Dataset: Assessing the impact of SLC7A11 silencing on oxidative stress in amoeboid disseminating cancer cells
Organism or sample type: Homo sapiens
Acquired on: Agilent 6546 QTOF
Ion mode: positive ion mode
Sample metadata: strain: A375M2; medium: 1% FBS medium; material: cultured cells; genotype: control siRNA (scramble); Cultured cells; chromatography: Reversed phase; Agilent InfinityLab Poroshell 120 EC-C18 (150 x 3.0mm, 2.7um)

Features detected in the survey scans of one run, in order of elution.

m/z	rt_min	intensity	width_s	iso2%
198.962	6.34	5.1e3	17	-
444.800	6.34	4.5e3	25	-
218.910	6.36	6.8e3	127	-
271.916	6.36	4.8e3	75	-
326.868	6.38	5.2e3	26	-
648.755	6.38	5.1e3	78	-
959.961	6.39	6.6e3	67	-
118.947	6.43	7.5e3	115	-
818.702	6.43	4.5e3	21	-
327.079	6.44	1.4e4	42	-
110.008	6.48	9.0e3	83	-
328.269	6.49	5.8e3	32	-
654.769	6.49	4.7e3	24	-
664.114	6.51	1.9e4	11	-
542.066	6.51	5.9e3	11	-
226.044	6.51	5.9e3	27	-
632.780	6.53	5.7e3	9	-
686.095	6.53	5.3e3	12	-
428.034	6.54	8.8e3	12	-
564.046	6.54	7.0e3	7	-
236.909	6.54	5.5e3	9	-
465.981	6.54	5.1e3	13	-
266.927	6.54	5.1e3	29	-
665.115	6.56	6.4e3	9	-
252.864	6.58	8.7e3	18	-
143.117	6.59	5.4e3	20	-
365.940	6.59	5.1e3	13	-
343.959	6.61	1.2e4	12	-
172.116	6.64	7.9e3	14	-
529.983	6.64	4.5e3	28	-
508.001	6.66	7.0e3	29	-
572.856	6.69	4.9e3	100	-
112.050	6.71	1.8e4	5	-
271.125	6.71	1.3e4	6	-
465.206	6.71	1.2e4	4	-
127.072	6.71	1.2e4	7	-
150.054	6.71	1.0e4	5	-
139.072	6.71	7.4e3	3	-
545.947	6.71	7.0e3	62	-
254.185	6.71	5.2e3	8	-
183.073	6.71	5.0e3	7	-
453.316	6.73	1.3e4	10	-
137.059	6.73	1.2e4	26	-
271.212	6.73	1.2e4	6	-
266.110	6.73	1.2e4	5	-
204.062	6.73	1.2e4	24	-
150.077	6.73	9.6e3	4	-
197.128	6.73	5.9e3	10	-
228.083	6.73	5.9e3	10	-
626.763	6.73	4.8e3	10	-
269.110	6.74	1.8e4	11	-
395.990	6.74	1.2e4	12	-
226.068	6.74	1.1e4	8	-
182.089	6.74	8.8e3	25	-
102.127	6.74	7.9e3	5	-
117.057	6.74	6.1e3	10	-
109.942	6.74	5.9e3	82	-
376.904	6.74	5.8e3	54	-
225.083	6.74	5.7e3	11	-
138.970	6.74	4.9e3	9	-
107.049	6.76	1.9e4	13	-
332.943	6.76	1.6e4	9	-
253.078	6.76	1.4e4	8	-
103.054	6.76	1.3e4	9	-
370.890	6.76	8.6e3	8	-
354.925	6.76	7.3e3	8	-
314.206	6.76	5.8e3	5	-
108.080	6.76	5.4e3	14	-
118.065	6.78	1.5e4	12	-
110.975	6.78	1.2e4	9	-
123.067	6.78	1.1e4	7	-
156.980	6.78	9.8e3	7	-
107.072	6.78	5.4e3	5	-
106.065	6.79	1.7e4	5	-
105.044	6.79	1.7e4	26	-
231.096	6.79	1.4e4	8	-
109.064	6.79	1.1e4	25	-
229.154	6.79	9.1e3	8	-
110.070	6.79	7.7e3	5	-
217.013	6.79	4.8e3	4	-
138.065	6.81	2.2e4	5	-
116.088	6.81	9.1e3	10	-
134.099	6.81	8.4e3	11	-
158.153	6.81	7.9e3	9	-
213.085	6.81	7.0e3	10	-
248.148	6.81	5.9e3	6	-
641.146	6.83	9.6e3	5	-
424.100	6.83	8.2e3	7	-
237.084	6.83	5.5e3	10	-
254.112	6.84	8.6e3	18	-
102.091	6.84	8.1e3	6	-
134.026	6.84	7.5e3	15	-
167.080	6.84	6.9e3	11	-
182.044	6.84	6.2e3	6	-
213.068	6.84	5.1e3	8	-
242.099	6.84	4.5e3	12	-
195.112	6.86	2.5e4	6	-
110.059	6.86	2.2e4	19	-
277.078	6.86	1.2e4	11	-
565.220	6.86	9.6e3	7	-
276.094	6.86	7.9e3	10	-
259.073	6.86	6.5e3	7	-
280.090	6.86	6.0e3	9	-
241.116	6.86	5.6e3	12	-
116.070	6.86	5.2e3	22	-
352.934	6.86	4.8e3	16	-
316.087	6.88	2.1e4	9	-
214.154	6.88	1.4e4	5	-
143.081	6.88	1.3e4	14	-
370.103	6.88	1.1e4	16	-
661.995	6.88	8.5e3	9	-
115.122	6.88	6.5e3	5	-
683.977	6.88	6.5e3	11	-
508.013	6.89	1.3e4	9	-
128.070	6.89	1.1e4	17	-
492.047	6.89	6.1e3	9	-
529.995	6.89	5.5e3	11	-
514.031	6.89	5.3e3	8	-
721.913	6.89	4.8e3	27	-
310.077	6.91	1.9e4	9	-
176.065	6.91	1.0e4	5	-
521.975	6.91	7.2e3	5	-
389.975	6.91	7.1e3	6	-
352.016	6.91	7.0e3	5	-
330.034	6.91	6.8e3	7	-
499.086	6.91	5.8e3	4	-
301.142	6.91	5.5e3	5	-
543.957	6.91	4.5e3	8	-
367.993	6.93	1.7e4	7	-
154.083	6.93	1.3e4	5	-
216.053	6.93	1.0e4	6	-
383.958	6.93	5.1e3	6	-
453.169	6.94	1.2e4	4	-
115.075	6.94	5.8e3	9	-
563.983	6.94	4.5e3	4	-
535.985	6.96	2.2e4	5	-
360.023	6.96	1.1e4	6	-
366.039	6.96	1.0e4	5	-
304.065	6.96	1.0e4	5	-
557.967	6.96	8.3e3	6	-
711.949	6.96	8.1e3	5	-
102.055	6.96	7.4e3	5	-
542.002	6.96	7.2e3	6	-
194.044	6.96	7.1e3	5	-
212.054	6.96	6.3e3	5	-
520.012	6.96	5.6e3	6	-
733.927	6.96	5.3e3	5	-
755.911	6.96	5.2e3	6	-
286.055	6.96	5.2e3	4	-
119.035	6.98	1.8e4	6	-
258.060	6.98	6.3e3	8	-
305.097	6.98	5.5e3	5	-
105.044	6.99	2.1e4	5	-
103.054	6.99	1.8e4	5	-
118.065	6.99	1.7e4	5	-
395.991	6.99	1.7e4	5	-
193.096	6.99	1.3e4	7	-
204.062	6.99	1.3e4	5	-
117.056	6.99	8.9e3	5	-
109.050	6.99	7.8e3	5	-
239.101	6.99	6.9e3	9	-
108.080	6.99	6.5e3	6	-
226.044	6.99	5.8e3	5	-
417.972	6.99	5.6e3	6	-
357.187	6.99	5.4e3	7	-
148.060	6.99	4.7e3	6	-
229.117	6.99	4.6e3	11	-
137.059	7.01	1.9e4	7	-
110.975	7.01	8.3e3	8	-
370.891	7.01	7.2e3	6	-
220.028	7.01	6.1e3	4	-
332.943	7.03	1.2e4	6	-
156.980	7.03	8.6e3	5	-
198.086	7.03	7.0e3	6	-
354.925	7.03	5.4e3	8	-
156.076	7.04	2.2e4	6	-
162.066	7.04	1.5e4	6	-
237.133	7.04	6.7e3	6	-
376.902	7.04	5.3e3	7	-
180.076	7.04	4.6e3	6	-
164.081	7.04	4.5e3	6	-
435.206	7.06	7.6e3	4	-
211.096	7.06	6.2e3	5	-
112.112	7.06	5.8e3	7	-
210.105	7.06	5.3e3	6	-
108.054	7.06	4.6e3	8	-
316.087	7.08	2.1e4	6	-
523.980	7.08	6.6e3	6	-
705.959	7.08	5.1e3	5	-
394.851	7.09	6.1e3	40	-
457.188	7.09	4.8e3	7	-
594.841	7.09	4.5e3	29	-
301.142	7.11	2.2e4	5	-
434.844	7.11	1.7e4	215	-
216.053	7.11	1.7e4	8	-
330.034	7.11	1.4e4	5	-
588.823	7.11	1.1e4	222	-
396.895	7.11	1.1e4	105	-
383.959	7.11	1.1e4	7	-
543.955	7.11	1.1e4	5	-
